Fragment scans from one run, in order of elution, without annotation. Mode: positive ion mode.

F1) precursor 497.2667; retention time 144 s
m=70.014;h=8,m=86.048;h=7,m=127.048;h=31,m=133.022;h=5,m=155.047;h=45,m=156.049;h=7,m=197.102;h=5,m=213.061;h=18,m=230.090;h=100,m=231.093;h=10,m=268.148;h=5,m=435.156;h=4

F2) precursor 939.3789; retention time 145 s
m=215.113;h=5,m=282.088;h=4,m=353.132;h=7,m=380.074;h=4,m=482.183;h=5,m=580.163;h=9,m=629.243;h=56,m=630.245;h=18,m=631.247;h=5,m=726.237;h=5,m=727.221;h=100,m=728.224;h=31,m=729.229;h=9,m=841.401;h=11,m=842.400;h=4,m=939.380;h=30

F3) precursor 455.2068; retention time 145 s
m=70.013;h=11,m=83.996;h=6,m=167.050;h=7,m=169.102;h=8,m=195.048;h=6,m=213.061;h=5,m=215.114;h=100,m=216.117;h=11

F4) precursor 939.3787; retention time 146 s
m=215.114;h=7,m=353.132;h=10,m=580.164;h=8,m=629.241;h=60,m=630.243;h=16,m=631.245;h=5,m=726.234;h=5,m=727.220;h=100,m=728.223;h=27,m=729.231;h=9,m=841.399;h=9,m=939.379;h=30

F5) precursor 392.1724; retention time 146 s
m=70.013;h=23,m=83.996;h=6,m=84.032;h=7,m=102.011;h=4,m=110.029;h=17,m=120.040;h=42,m=121.044;h=4,m=129.064;h=10,m=148.025;h=8,m=148.988;h=4,m=178.104;h=4,m=217.106;h=5,m=223.131;h=14,m=227.080;h=4,m=245.091;h=100,m=246.095;h=13

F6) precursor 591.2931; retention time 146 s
m=70.014;h=17,m=86.049;h=21,m=110.029;h=45,m=129.063;h=22,m=185.063;h=30,m=201.095;h=18,m=215.116;h=28,m=223.131;h=41,m=227.089;h=17,m=235.069;h=38,m=243.111;h=29,m=251.129;h=33,m=332.129;h=100,m=333.136;h=28,m=376.179;h=18,m=424.708;h=32,m=588.288;h=18,m=591.295;h=49

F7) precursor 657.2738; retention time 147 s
m=70.014;h=16,m=157.063;h=69,m=185.062;h=48,m=199.079;h=10,m=201.098;h=12,m=227.079;h=25,m=235.069;h=19,m=282.128;h=9,m=314.121;h=18,m=332.130;h=100,m=333.136;h=15,m=338.120;h=11,m=409.200;h=13,m=411.179;h=15,m=472.233;h=12,m=524.265;h=16,m=569.293;h=16,m=642.290;h=11

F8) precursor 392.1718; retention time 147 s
m=70.013;h=19,m=83.997;h=7,m=110.028;h=12,m=120.040;h=49,m=121.045;h=5,m=129.065;h=6,m=130.011;h=6,m=148.025;h=9,m=148.988;h=6,m=178.103;h=4,m=217.109;h=5,m=223.129;h=6,m=245.091;h=100,m=246.093;h=8

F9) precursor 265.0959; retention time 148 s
m=70.012;h=9,m=84.031;h=7,m=103.010;h=13,m=110.029;h=6,m=116.030;h=16,m=120.040;h=100,m=121.044;h=12,m=151.998;h=8,m=157.979;h=10,m=162.987;h=6,m=163.996;h=5,m=181.005;h=5,m=188.028;h=5,m=197.099;h=4,m=263.123;h=5

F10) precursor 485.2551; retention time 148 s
m=83.996;h=11,m=86.049;h=29,m=132.064;h=80,m=133.067;h=6,m=141.030;h=5,m=197.101;h=93,m=198.104;h=13,m=225.100;h=8,m=243.112;h=100,m=244.114;h=13

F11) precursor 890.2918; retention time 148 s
m=219.055;h=41,m=247.053;h=46,m=282.090;h=25,m=376.107;h=31,m=411.143;h=29,m=417.190;h=29,m=445.132;h=36,m=528.174;h=37,m=528.222;h=20,m=546.183;h=71,m=546.238;h=40,m=657.220;h=37,m=675.230;h=58,m=773.210;h=27,m=774.303;h=30,m=792.313;h=100,m=793.318;h=40,m=890.291;h=61

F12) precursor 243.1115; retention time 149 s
m=83.996;h=100,m=85.000;h=5,m=86.049;h=67,m=98.931;h=12,m=116.945;h=13,m=132.064;h=22,m=197.100;h=6

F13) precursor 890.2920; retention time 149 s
m=219.055;h=46,m=247.053;h=42,m=282.089;h=34,m=300.102;h=21,m=376.106;h=40,m=411.141;h=33,m=417.188;h=26,m=445.133;h=34,m=528.174;h=43,m=546.185;h=69,m=546.238;h=39,m=657.219;h=36,m=675.231;h=53,m=773.212;h=30,m=774.303;h=30,m=792.314;h=100,m=793.317;h=41,m=890.292;h=56

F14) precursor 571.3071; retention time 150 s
m=70.013;h=4,m=133.023;h=6,m=197.101;h=5,m=213.061;h=12,m=215.113;h=41,m=230.090;h=100,m=231.093;h=11,m=243.111;h=22,m=329.167;h=5

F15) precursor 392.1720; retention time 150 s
m=70.013;h=25,m=83.996;h=9,m=110.029;h=8,m=120.040;h=56,m=121.044;h=5,m=148.024;h=4,m=148.988;h=5,m=166.054;h=7,m=181.068;h=23,m=199.079;h=4,m=209.066;h=10,m=217.109;h=5,m=223.130;h=4,m=245.091;h=100,m=246.094;h=15,m=263.120;h=9

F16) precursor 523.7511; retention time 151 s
m=70.013;h=6,m=86.049;h=4,m=110.029;h=5,m=129.063;h=8,m=133.023;h=10,m=199.080;h=6,m=217.093;h=100,m=218.096;h=10,m=231.074;h=5,m=244.071;h=9,m=244.106;h=8,m=314.154;h=5,m=359.108;h=5

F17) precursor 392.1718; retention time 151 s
m=70.013;h=36,m=83.996;h=12,m=102.011;h=6,m=110.029;h=6,m=120.040;h=71,m=121.045;h=6,m=129.062;h=5,m=148.024;h=5,m=158.026;h=4,m=166.054;h=16,m=175.057;h=4,m=181.067;h=47,m=199.081;h=9,m=209.066;h=18,m=217.108;h=5,m=245.091;h=100,m=246.095;h=12,m=263.119;h=21

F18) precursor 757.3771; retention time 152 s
m=157.063;h=73,m=185.063;h=61,m=227.078;h=27,m=282.126;h=17,m=324.142;h=13,m=340.173;h=15,m=411.178;h=64,m=412.180;h=11,m=437.233;h=12,m=496.272;h=14,m=524.268;h=54,m=525.269;h=14,m=573.289;h=24,m=574.281;h=13,m=638.315;h=18,m=670.342;h=26,m=671.338;h=15,m=757.375;h=100

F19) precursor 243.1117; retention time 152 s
m=83.996;h=100,m=86.048;h=65,m=98.930;h=31,m=116.945;h=16,m=132.063;h=19,m=134.959;h=11,m=152.974;h=6,m=197.102;h=9,m=200.986;h=5

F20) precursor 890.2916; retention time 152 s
m=247.054;h=11,m=296.140;h=9,m=324.137;h=29,m=376.107;h=12,m=392.174;h=17,m=437.231;h=18,m=546.182;h=17,m=552.264;h=17,m=644.328;h=10,m=653.312;h=25,m=657.219;h=15,m=671.328;h=100,m=672.329;h=51,m=673.332;h=12,m=675.231;h=17,m=792.327;h=13,m=887.409;h=15,m=888.406;h=19

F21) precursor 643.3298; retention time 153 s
m=86.049;h=5,m=127.047;h=4,m=155.048;h=24,m=187.042;h=4,m=212.077;h=7,m=247.107;h=8,m=256.107;h=11,m=284.106;h=100,m=285.109;h=14,m=300.140;h=8,m=327.152;h=7,m=369.202;h=28,m=370.206;h=5,m=397.198;h=47,m=398.201;h=8,m=468.275;h=9,m=496.271;h=16,m=643.330;h=39

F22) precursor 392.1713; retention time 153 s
m=70.013;h=36,m=83.996;h=15,m=102.011;h=5,m=110.030;h=5,m=120.040;h=70,m=121.044;h=5,m=148.990;h=5,m=166.054;h=12,m=181.068;h=44,m=182.070;h=7,m=199.079;h=7,m=209.066;h=16,m=217.111;h=7,m=245.091;h=100,m=246.094;h=11,m=263.118;h=23,m=264.122;h=6,m=281.054;h=7

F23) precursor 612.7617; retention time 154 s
m=70.013;h=13,m=72.029;h=9,m=102.009;h=9,m=175.087;h=8,m=197.101;h=17,m=215.114;h=100,m=216.117;h=12,m=225.099;h=12,m=229.094;h=10,m=243.112;h=75,m=244.111;h=17,m=304.147;h=13,m=342.189;h=10,m=393.164;h=21,m=393.665;h=14,m=442.157;h=70,m=442.657;h=33,m=573.264;h=9

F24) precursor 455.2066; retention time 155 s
m=70.013;h=21,m=72.029;h=5,m=83.996;h=21,m=102.011;h=29,m=118.045;h=16,m=181.067;h=100,m=182.070;h=11,m=183.083;h=58,m=184.087;h=6,m=191.053;h=5,m=209.066;h=48,m=210.070;h=8,m=229.094;h=46,m=230.097;h=7,m=338.121;h=13

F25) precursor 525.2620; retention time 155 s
m=70.013;h=6,m=86.049;h=4,m=110.028;h=13,m=130.012;h=6,m=147.041;h=33,m=227.081;h=13,m=244.107;h=100,m=245.112;h=12

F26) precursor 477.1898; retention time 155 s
m=181.067;h=7,m=183.082;h=5,m=209.065;h=5,m=229.098;h=5,m=231.050;h=12,m=249.064;h=13,m=332.107;h=8,m=348.075;h=5,m=360.105;h=6,m=366.086;h=6,m=378.117;h=100,m=379.119;h=18,m=394.083;h=7,m=477.191;h=58

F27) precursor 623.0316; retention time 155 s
m=289.924;h=4,m=331.939;h=8,m=351.946;h=7,m=393.960;h=14,m=413.968;h=10,m=415.963;h=8,m=455.980;h=15,m=457.977;h=5,m=475.987;h=17,m=477.984;h=31,m=540.002;h=84,m=541.004;h=11,m=558.014;h=28,m=623.031;h=100

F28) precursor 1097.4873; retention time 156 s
m=229.130;h=60,m=339.190;h=26,m=357.199;h=59,m=369.129;h=43,m=386.156;h=30,m=483.178;h=40,m=484.165;h=31,m=500.205;h=47,m=501.192;h=26,m=611.241;h=79,m=612.233;h=61,m=723.258;h=25,m=740.289;h=100,m=741.278;h=72,m=742.276;h=28,m=851.328;h=24,m=868.352;h=58,m=869.341;h=66

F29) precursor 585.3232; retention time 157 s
m=70.013;h=16,m=101.027;h=14,m=115.045;h=13,m=183.119;h=20,m=198.096;h=27,m=211.118;h=18,m=226.095;h=100,m=227.097;h=13,m=339.189;h=25,m=355.149;h=30,m=357.164;h=21,m=375.176;h=13,m=455.208;h=14,m=468.240;h=16,m=472.234;h=59,m=473.238;h=15,m=486.251;h=28,m=585.324;h=71

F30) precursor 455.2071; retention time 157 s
m=70.013;h=18,m=72.028;h=4,m=83.996;h=19,m=102.011;h=32,m=118.045;h=15,m=181.067;h=100,m=182.071;h=12,m=183.083;h=65,m=184.086;h=7,m=199.080;h=5,m=209.066;h=49,m=210.069;h=6,m=211.080;h=6,m=217.095;h=4,m=229.095;h=56,m=230.099;h=6,m=236.088;h=5,m=338.122;h=17

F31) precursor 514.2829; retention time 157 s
m=70.013;h=11,m=86.048;h=8,m=127.047;h=9,m=155.048;h=60,m=159.044;h=5,m=187.041;h=7,m=197.101;h=8,m=215.114;h=10,m=231.146;h=6,m=243.111;h=7,m=256.108;h=16,m=284.106;h=100,m=285.108;h=14,m=300.138;h=6,m=369.201;h=17,m=397.199;h=17,m=415.210;h=16,m=514.285;h=21

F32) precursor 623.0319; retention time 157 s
m=331.940;h=7,m=351.948;h=7,m=353.941;h=5,m=393.960;h=16,m=413.967;h=10,m=415.963;h=10,m=455.980;h=13,m=457.977;h=5,m=475.987;h=17,m=477.984;h=30,m=540.003;h=82,m=541.005;h=9,m=558.014;h=29,m=623.032;h=100

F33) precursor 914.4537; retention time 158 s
m=129.063;h=11,m=217.091;h=9,m=229.094;h=8,m=230.090;h=9,m=355.149;h=9,m=438.192;h=8,m=456.203;h=9,m=567.243;h=8,m=585.250;h=45,m=585.325;h=9,m=586.253;h=10,m=670.338;h=26,m=671.348;h=9,m=680.325;h=7,m=698.338;h=97,m=699.342;h=34,m=700.341;h=10,m=914.455;h=100

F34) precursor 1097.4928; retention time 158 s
m=229.131;h=58,m=258.086;h=27,m=339.187;h=23,m=357.201;h=77,m=369.131;h=30,m=484.161;h=41,m=501.193;h=48,m=585.325;h=34,m=611.241;h=61,m=612.228;h=48,m=613.223;h=25,m=723.274;h=24,m=740.282;h=50,m=741.275;h=100,m=742.279;h=32,m=758.306;h=25,m=868.349;h=25,m=869.336;h=52

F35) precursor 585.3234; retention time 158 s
m=70.013;h=16,m=101.026;h=15,m=115.045;h=12,m=169.101;h=11,m=183.119;h=15,m=197.100;h=18,m=198.096;h=28,m=211.118;h=14,m=226.094;h=100,m=227.096;h=12,m=325.172;h=16,m=339.189;h=25,m=355.149;h=23,m=357.165;h=17,m=472.234;h=41,m=473.237;h=11,m=486.250;h=32,m=585.324;h=59

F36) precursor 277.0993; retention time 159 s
m=83.996;h=18,m=98.931;h=5,m=103.010;h=5,m=120.040;h=100,m=121.044;h=11,m=166.054;h=11,m=186.062;h=4

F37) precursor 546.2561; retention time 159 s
m=86.048;h=26,m=102.010;h=13,m=104.009;h=29,m=153.068;h=14,m=181.067;h=42,m=189.094;h=27,m=199.080;h=44,m=201.079;h=21,m=209.065;h=48,m=217.111;h=48,m=227.079;h=29,m=229.077;h=32,m=245.109;h=15,m=320.145;h=10,m=340.119;h=100,m=341.123;h=12,m=358.130;h=15,m=425.215;h=21

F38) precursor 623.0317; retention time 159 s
m=289.926;h=4,m=331.939;h=7,m=351.946;h=7,m=393.959;h=15,m=413.967;h=9,m=415.964;h=10,m=455.981;h=12,m=475.989;h=15,m=477.982;h=27,m=540.003;h=75,m=541.004;h=8,m=558.015;h=25,m=623.032;h=100

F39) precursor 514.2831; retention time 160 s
m=70.013;h=22,m=72.028;h=14,m=86.048;h=16,m=118.046;h=10,m=127.048;h=16,m=155.047;h=73,m=187.039;h=22,m=197.101;h=16,m=215.116;h=13,m=243.112;h=12,m=256.108;h=14,m=284.106;h=100,m=285.111;h=21,m=369.202;h=18,m=383.182;h=11,m=397.194;h=19,m=415.211;h=26,m=514.290;h=21

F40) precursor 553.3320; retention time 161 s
m=70.013;h=5,m=147.041;h=20,m=169.101;h=4,m=183.120;h=15,m=211.118;h=27,m=227.078;h=6,m=244.107;h=100,m=245.109;h=11,m=310.197;h=4,m=553.331;h=13

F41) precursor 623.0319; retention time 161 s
m=289.925;h=5,m=331.940;h=7,m=351.948;h=6,m=353.943;h=4,m=393.960;h=14,m=413.968;h=10,m=415.963;h=11,m=455.982;h=14,m=457.978;h=4,m=475.988;h=15,m=477.985;h=28,m=540.004;h=82,m=541.005;h=9,m=558.015;h=28,m=623.032;h=100

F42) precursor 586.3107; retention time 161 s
m=86.048;h=31,m=183.119;h=28,m=197.100;h=22,m=199.080;h=52,m=211.118;h=29,m=226.093;h=40,m=227.078;h=100,m=229.093;h=40,m=259.072;h=24,m=261.124;h=23,m=326.157;h=24,m=340.172;h=37,m=356.133;h=43,m=469.224;h=25,m=473.219;h=79,m=474.225;h=28,m=487.237;h=29,m=586.309;h=82

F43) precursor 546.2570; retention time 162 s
m=86.048;h=60,m=102.011;h=52,m=104.009;h=35,m=110.029;h=26,m=181.066;h=45,m=197.064;h=100,m=199.080;h=40,m=201.093;h=28,m=209.067;h=58,m=217.109;h=39,m=227.079;h=30,m=229.089;h=32,m=245.053;h=28,m=261.103;h=32,m=326.120;h=28,m=337.090;h=99,m=338.092;h=32,m=340.119;h=72

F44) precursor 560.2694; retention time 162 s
m=70.013;h=7,m=120.040;h=12,m=141.066;h=25,m=169.065;h=39,m=217.108;h=8,m=245.091;h=100,m=246.094;h=12,m=316.151;h=9,m=392.171;h=10,m=560.271;h=12

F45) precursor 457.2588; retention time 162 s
m=70.013;h=21,m=72.029;h=11,m=83.996;h=6,m=86.049;h=5,m=102.011;h=9,m=132.064;h=8,m=169.102;h=47,m=181.067;h=100,m=182.071;h=10,m=197.100;h=24,m=199.080;h=49,m=209.066;h=75,m=210.069;h=9,m=227.078;h=18,m=231.147;h=28,m=280.147;h=13,m=308.144;h=5,m=328.208;h=17

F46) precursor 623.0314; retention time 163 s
m=289.924;h=4,m=331.940;h=6,m=351.946;h=6,m=393.961;h=13,m=413.967;h=9,m=415.963;h=11,m=455.980;h=14,m=475.987;h=14,m=477.983;h=29,m=478.980;h=4,m=540.003;h=80,m=541.008;h=8,m=558.015;h=26,m=623.032;h=100

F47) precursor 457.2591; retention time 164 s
m=70.013;h=25,m=72.029;h=14,m=83.996;h=8,m=86.048;h=5,m=102.011;h=9,m=132.064;h=6,m=169.102;h=48,m=170.106;h=7,m=181.067;h=100,m=182.071;h=11,m=197.100;h=23,m=199.080;h=46,m=209.066;h=70,m=210.069;h=9,m=227.079;h=16,m=231.147;h=25,m=280.147;h=11,m=328.209;h=12

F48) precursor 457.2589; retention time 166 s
m=70.013;h=27,m=72.029;h=14,m=83.996;h=7,m=86.048;h=6,m=102.011;h=7,m=132.064;h=5,m=169.102;h=49,m=181.067;h=100,m=182.069;h=11,m=197.101;h=22,m=199.080;h=48,m=200.084;h=5,m=209.066;h=69,m=210.068;h=11,m=227.079;h=15,m=231.147;h=23,m=280.147;h=12,m=328.209;h=13

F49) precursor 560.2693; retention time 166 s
m=70.013;h=6,m=120.040;h=14,m=141.065;h=28,m=169.066;h=35,m=217.108;h=7,m=245.091;h=100,m=246.095;h=12,m=316.149;h=10,m=392.171;h=10,m=560.270;h=10

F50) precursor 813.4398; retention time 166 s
m=183.119;h=22,m=211.116;h=35,m=217.093;h=44,m=230.090;h=12,m=286.123;h=15,m=294.165;h=18,m=312.177;h=97,m=313.178;h=12,m=318.151;h=40,m=383.180;h=15,m=496.273;h=13,m=498.250;h=14,m=528.300;h=100,m=529.302;h=29,m=597.324;h=60,m=598.324;h=21,m=627.365;h=9,m=813.442;h=30

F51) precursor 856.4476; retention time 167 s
m=155.048;h=6,m=186.094;h=9,m=230.090;h=5,m=284.106;h=52,m=285.108;h=8,m=369.202;h=16,m=397.198;h=41,m=398.202;h=10,m=468.276;h=5,m=496.272;h=24,m=497.230;h=8,m=497.274;h=9,m=610.318;h=13,m=643.331;h=100,m=644.334;h=34,m=645.335;h=8,m=709.390;h=7,m=856.448;h=19

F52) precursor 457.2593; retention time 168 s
m=70.013;h=32,m=72.030;h=14,m=83.996;h=11,m=86.047;h=6,m=102.009;h=8,m=129.062;h=6,m=169.102;h=48,m=181.067;h=100,m=182.071;h=10,m=197.101;h=23,m=199.081;h=54,m=200.083;h=7,m=209.065;h=76,m=210.070;h=11,m=227.080;h=23,m=231.146;h=27,m=280.148;h=11,m=328.207;h=11

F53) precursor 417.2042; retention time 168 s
m=70.014;h=12,m=116.029;h=16,m=120.040;h=18,m=127.048;h=95,m=128.050;h=5,m=155.048;h=100,m=156.051;h=9,m=217.107;h=5,m=263.119;h=6,m=302.133;h=5

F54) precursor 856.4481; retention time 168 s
m=155.048;h=6,m=186.093;h=7,m=214.093;h=5,m=284.106;h=50,m=285.108;h=6,m=369.201;h=15,m=397.197;h=48,m=398.202;h=11,m=468.274;h=5,m=496.272;h=25,m=497.232;h=5,m=497.277;h=7,m=610.316;h=8,m=611.309;h=5,m=643.331;h=100,m=644.333;h=32,m=645.336;h=8,m=856.446;h=16

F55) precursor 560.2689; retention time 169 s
m=70.013;h=9,m=86.049;h=8,m=120.039;h=18,m=129.062;h=6,m=141.065;h=23,m=169.065;h=32,m=201.095;h=8,m=203.040;h=7,m=217.108;h=9,m=229.095;h=6,m=229.130;h=19,m=245.091;h=100,m=246.097;h=8,m=298.137;h=5,m=316.152;h=12,m=356.118;h=5,m=392.173;h=15,m=560.270;h=14

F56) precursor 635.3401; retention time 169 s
m=86.049;h=12,m=102.011;h=6,m=132.063;h=7,m=197.101;h=13,m=215.113;h=29,m=217.093;h=36,m=225.100;h=7,m=231.074;h=6,m=243.111;h=24,m=259.072;h=7,m=296.143;h=8,m=314.155;h=100,m=315.160;h=20,m=354.151;h=6,m=372.165;h=10,m=391.223;h=7,m=419.221;h=6,m=427.246;h=7

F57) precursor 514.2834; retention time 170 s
m=70.013;h=11,m=72.029;h=5,m=159.043;h=14,m=183.119;h=4,m=187.043;h=15,m=229.131;h=100,m=230.134;h=12

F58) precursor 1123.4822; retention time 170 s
m=229.132;h=3,m=230.088;h=6,m=253.108;h=12,m=494.307;h=4,m=665.188;h=3,m=695.263;h=3,m=737.395;h=4,m=793.241;h=3,m=919.440;h=4,m=1065.455;h=6,m=1065.948;h=5,m=1066.461;h=3,m=1073.992;h=16,m=1074.497;h=25,m=1075.000;h=9,m=1075.501;h=6,m=1114.489;h=3,m=1123.483;h=100

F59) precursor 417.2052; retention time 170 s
m=70.013;h=16,m=86.049;h=14,m=116.029;h=12,m=120.041;h=16,m=127.047;h=100,m=128.052;h=11,m=155.048;h=95,m=156.051;h=9,m=217.107;h=5,m=302.133;h=7

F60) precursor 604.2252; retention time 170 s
m=183.062;h=9,m=184.046;h=49,m=185.051;h=5,m=188.042;h=5,m=229.073;h=100,m=230.077;h=17,m=255.092;h=7,m=259.071;h=11,m=328.115;h=5,m=457.167;h=5

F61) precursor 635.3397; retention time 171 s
m=70.013;h=9,m=86.049;h=9,m=102.010;h=10,m=132.064;h=7,m=197.101;h=13,m=215.114;h=27,m=217.094;h=28,m=218.096;h=6,m=225.099;h=9,m=231.073;h=6,m=241.059;h=10,m=243.112;h=26,m=259.073;h=8,m=314.155;h=100,m=315.158;h=18,m=354.155;h=9,m=372.167;h=6,m=391.223;h=6

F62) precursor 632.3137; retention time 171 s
m=70.013;h=7,m=86.048;h=21,m=102.010;h=16,m=132.064;h=18,m=197.101;h=24,m=198.104;h=7,m=215.113;h=56,m=217.093;h=51,m=225.100;h=14,m=231.073;h=10,m=241.061;h=9,m=243.111;h=55,m=259.072;h=24,m=296.144;h=9,m=314.156;h=100,m=315.159;h=17,m=354.154;h=18,m=372.165;h=21

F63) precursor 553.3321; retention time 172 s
m=70.013;h=7,m=183.120;h=11,m=184.079;h=10,m=195.049;h=5,m=211.119;h=15,m=212.077;h=36,m=213.080;h=5,m=229.131;h=100,m=230.134;h=14,m=267.113;h=7,m=308.145;h=6,m=309.131;h=15,m=325.172;h=20,m=326.159;h=9,m=343.184;h=11,m=440.242;h=21,m=441.246;h=5,m=553.333;h=30

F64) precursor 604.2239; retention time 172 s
m=86.050;h=4,m=102.011;h=4,m=130.024;h=5,m=171.044;h=4,m=183.061;h=13,m=184.046;h=50,m=185.050;h=10,m=213.060;h=4,m=229.073;h=100,m=230.078;h=17,m=241.061;h=7,m=245.053;h=4,m=255.092;h=8,m=259.072;h=10,m=328.110;h=6,m=457.164;h=9,m=604.223;h=6

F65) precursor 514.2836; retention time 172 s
m=70.013;h=7,m=84.032;h=10,m=86.053;h=7,m=110.029;h=17,m=129.064;h=12,m=148.025;h=7,m=155.047;h=6,m=159.044;h=10,m=187.042;h=13,m=188.050;h=8,m=211.080;h=8,m=227.072;h=5,m=229.098;h=7,m=229.131;h=100,m=230.134;h=14,m=284.106;h=5,m=328.112;h=6,m=368.112;h=5

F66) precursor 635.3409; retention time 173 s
m=70.014;h=9,m=86.049;h=17,m=102.011;h=6,m=183.118;h=6,m=197.099;h=18,m=211.117;h=9,m=215.113;h=24,m=217.092;h=34,m=218.095;h=7,m=227.076;h=8,m=229.131;h=6,m=241.060;h=7,m=243.113;h=18,m=296.142;h=8,m=314.155;h=100,m=315.156;h=16,m=372.166;h=10,m=419.223;h=6

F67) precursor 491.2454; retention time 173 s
m=70.013;h=34,m=120.040;h=54,m=183.084;h=19,m=199.080;h=82,m=200.084;h=10,m=217.108;h=40,m=218.110;h=9,m=227.078;h=92,m=228.082;h=15,m=229.094;h=61,m=245.104;h=35,m=246.109;h=8,m=247.107;h=20,m=326.157;h=13,m=344.169;h=100,m=345.172;h=23,m=374.159;h=14,m=491.245;h=24

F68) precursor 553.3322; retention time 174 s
m=70.013;h=8,m=86.048;h=7,m=167.049;h=5,m=183.118;h=10,m=184.078;h=7,m=195.049;h=8,m=211.118;h=11,m=212.077;h=38,m=229.131;h=100,m=230.135;h=14,m=267.115;h=5,m=308.145;h=6,m=309.130;h=16,m=325.173;h=17,m=326.160;h=10,m=343.184;h=11,m=440.241;h=17,m=553.331;h=25

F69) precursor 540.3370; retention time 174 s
m=70.012;h=10,m=86.049;h=14,m=98.015;h=5,m=126.015;h=8,m=183.119;h=48,m=184.123;h=7,m=195.085;h=7,m=211.118;h=35,m=212.125;h=6,m=233.128;h=5,m=308.180;h=16,m=326.189;h=6,m=330.186;h=29,m=331.192;h=5,m=396.114;h=5,m=427.246;h=100,m=428.250;h=21,m=540.336;h=8

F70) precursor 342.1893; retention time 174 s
m=70.013;h=6,m=72.030;h=18,m=83.996;h=21,m=84.031;h=13,m=86.049;h=36,m=104.988;h=22,m=110.029;h=19,m=129.063;h=5,m=130.026;h=5,m=130.047;h=4,m=132.063;h=24,m=138.055;h=26,m=163.043;h=12,m=175.089;h=5,m=183.083;h=100,m=184.086;h=11,m=215.003;h=6,m=229.131;h=6

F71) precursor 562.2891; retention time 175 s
m=70.013;h=7,m=86.050;h=7,m=102.010;h=5,m=104.011;h=8,m=120.039;h=4,m=130.047;h=6,m=169.065;h=5,m=175.077;h=13,m=183.119;h=6,m=185.062;h=18,m=203.077;h=12,m=229.131;h=100,m=230.133;h=12,m=245.053;h=6,m=245.089;h=10,m=316.120;h=5,m=360.184;h=4,m=395.153;h=6

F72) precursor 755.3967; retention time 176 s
m=86.049;h=7,m=184.079;h=12,m=212.077;h=71,m=213.081;h=8,m=226.095;h=9,m=229.131;h=100,m=230.134;h=12,m=309.132;h=7,m=316.135;h=11,m=343.183;h=10,m=355.150;h=6,m=413.194;h=7,m=423.217;h=7,m=440.243;h=85,m=441.246;h=21,m=472.235;h=7,m=527.243;h=11,m=755.397;h=10

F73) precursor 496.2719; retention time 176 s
m=70.013;h=30,m=120.041;h=16,m=183.047;h=16,m=183.119;h=98,m=184.123;h=17,m=229.088;h=16,m=230.095;h=10,m=238.096;h=12,m=266.094;h=94,m=267.098;h=19,m=328.206;h=9,m=345.172;h=11,m=346.174;h=14,m=351.190;h=100,m=352.192;h=19,m=379.186;h=14,m=424.116;h=10,m=453.161;h=18

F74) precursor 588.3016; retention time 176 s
m=70.013;h=11,m=120.040;h=14,m=166.054;h=25,m=169.102;h=100,m=170.105;h=17,m=181.066;h=23,m=197.101;h=90,m=198.103;h=8,m=201.095;h=13,m=209.065;h=26,m=229.094;h=8,m=263.119;h=88,m=264.121;h=10,m=326.157;h=77,m=327.160;h=13,m=374.159;h=8,m=558.013;h=7,m=588.301;h=21

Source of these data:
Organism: Pseudomonas fluorescens
MS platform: impact HD
Extract: water
Strain: DSM 106121
Medium: DSMZ medium 830
Setting: growth temperature 28 C
Study: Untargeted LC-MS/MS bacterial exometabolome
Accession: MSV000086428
